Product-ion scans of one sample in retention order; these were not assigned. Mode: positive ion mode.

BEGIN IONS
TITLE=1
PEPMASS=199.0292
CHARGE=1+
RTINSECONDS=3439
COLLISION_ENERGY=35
83.0290 28
100.1056 14
107.0163 5
113.9621 41
115.0472 10
121.0912 13
135.1083 32
136.9528 23
154.9071 9
157.9299 43
168.9832 5
181.0654 100
END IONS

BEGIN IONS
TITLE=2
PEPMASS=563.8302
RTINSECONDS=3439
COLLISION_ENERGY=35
186.1278 6
254.8832 11
281.1686 10
295.3590 13
337.2412 10
400.9566 4
402.1074 13
476.1790 15
480.5763 4
483.7172 9
489.0701 5
511.2742 4
520.1870 16
522.0409 5
523.5145 67
527.6736 15
541.5895 26
542.8535 8
545.1199 100
546.1102 63
547.3784 9
548.7354 10
END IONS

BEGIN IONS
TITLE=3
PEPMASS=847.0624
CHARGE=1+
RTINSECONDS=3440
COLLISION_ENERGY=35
412.8336 15
552.3123 19
721.1940 18
767.1350 54
772.8721 18
791.6923 100
792.9006 17
819.1096 63
END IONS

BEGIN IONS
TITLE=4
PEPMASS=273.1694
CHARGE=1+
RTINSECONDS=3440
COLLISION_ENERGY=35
95.0643 6
105.1267 6
109.0545 3
138.9012 3
141.1738 7
190.2365 2
195.0545 3
209.2221 4
213.0607 3
217.2496 6
224.0625 3
226.9034 3
245.1783 5
255.0146 100
256.1376 13
264.2254 15
END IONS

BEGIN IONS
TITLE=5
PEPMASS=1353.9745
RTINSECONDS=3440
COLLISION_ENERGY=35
421.4202 100
END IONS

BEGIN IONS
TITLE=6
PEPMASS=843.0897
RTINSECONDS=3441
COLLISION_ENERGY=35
472.5559 18
806.8231 36
835.4807 100
END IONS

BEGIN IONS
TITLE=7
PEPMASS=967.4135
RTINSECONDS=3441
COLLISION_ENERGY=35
834.7416 53
958.3442 100
END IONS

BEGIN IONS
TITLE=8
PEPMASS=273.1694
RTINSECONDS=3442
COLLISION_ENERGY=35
87.0855 5
107.1346 4
137.0614 2
146.8979 1
148.0634 3
159.0214 11
162.9902 7
171.0895 3
189.0993 15
209.0219 2
213.1779 6
215.1243 8
222.9366 1
227.2811 3
237.2631 9
241.2692 13
244.0652 4
245.2807 8
246.0899 2
246.9031 5
255.0905 100
255.9756 23
END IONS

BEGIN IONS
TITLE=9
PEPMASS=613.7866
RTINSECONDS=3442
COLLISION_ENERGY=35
195.0771 57
296.9215 15
319.1932 55
359.0313 30
439.2280 91
489.6547 28
526.1310 24
567.8368 23
578.2068 31
595.3831 92
596.9999 22
611.9470 100
END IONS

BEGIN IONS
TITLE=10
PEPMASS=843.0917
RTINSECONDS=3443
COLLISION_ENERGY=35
367.3090 47
401.1072 21
712.9473 40
751.9666 40
825.4927 100
END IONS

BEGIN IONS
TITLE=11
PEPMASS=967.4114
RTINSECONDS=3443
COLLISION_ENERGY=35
840.0091 10
859.8261 30
887.6767 21
927.8368 12
930.8555 100
931.5027 40
948.9134 67
END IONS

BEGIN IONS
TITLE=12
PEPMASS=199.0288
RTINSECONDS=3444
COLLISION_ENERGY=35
73.0723 9
76.8857 2
81.8914 5
82.9811 15
84.0890 5
92.9597 4
93.9778 4
96.9606 14
98.9762 4
100.0847 14
111.0823 18
128.1315 4
142.1078 7
155.8605 7
157.1959 6
157.9872 54
163.1302 4
163.8651 15
181.0370 100
END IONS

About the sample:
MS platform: LTQ-FT (Thermo Fisher Scientific)
This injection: blank injection
Dataset: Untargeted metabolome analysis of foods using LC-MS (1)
